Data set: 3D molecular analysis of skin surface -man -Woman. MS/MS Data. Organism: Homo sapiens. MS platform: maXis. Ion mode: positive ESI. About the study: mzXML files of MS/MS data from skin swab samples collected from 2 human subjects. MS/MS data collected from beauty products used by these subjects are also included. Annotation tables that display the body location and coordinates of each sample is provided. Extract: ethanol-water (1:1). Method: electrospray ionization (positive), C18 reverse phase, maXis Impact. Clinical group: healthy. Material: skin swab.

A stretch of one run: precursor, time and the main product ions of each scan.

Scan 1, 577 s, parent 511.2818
142.938 999
349.186 237
143.942 228
226.961 215
337.346 190
509.330 181
382.339 177
507.812 177
136.081 172
315.010 172

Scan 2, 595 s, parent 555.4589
555.461 999
142.938 266
510.317 129
242.927 110
300.307 106
553.389 106
533.243 102
492.218 100
552.276 98
552.903 92

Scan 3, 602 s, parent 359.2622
359.266 999
89.940 623
357.232 514
154.073 465
133.091 445
222.030 445
357.153 445
216.791 415
130.996 406
357.386 406

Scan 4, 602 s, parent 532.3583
532.360 999
530.375 463
496.333 372
210.118 317
365.095 305
361.223 292
362.207 274
397.225 262
495.336 250
332.081 244

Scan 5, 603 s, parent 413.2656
413.267 999
371.167 348
411.292 168
410.465 156
393.309 151
172.115 139
231.025 139
98.096 127
372.188 127
132.098 125

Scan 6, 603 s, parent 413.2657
413.266 999
371.164 167
411.214 152
301.139 110
410.195 100
410.477 95
411.291 88
411.276 84
159.111 83
293.183 83

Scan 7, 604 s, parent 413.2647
413.268 999
301.144 234
371.163 139
411.236 118
133.083 93
180.118 93
259.146 88
206.204 86
302.152 86
326.200 86

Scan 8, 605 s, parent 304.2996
304.300 999
238.103 78
301.709 78
212.229 77
147.178 75
229.204 69
248.969 69
212.772 66
91.053 63
302.090 60

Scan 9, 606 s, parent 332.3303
332.332 999
315.148 175
309.678 169
156.140 166
194.054 156
123.014 140
198.983 140
257.735 134
288.148 131
153.062 128

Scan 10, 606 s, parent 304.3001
304.300 999
133.075 436
263.034 400
134.996 381
212.232 381
302.138 363
276.170 300
279.178 291
221.052 272
286.913 236
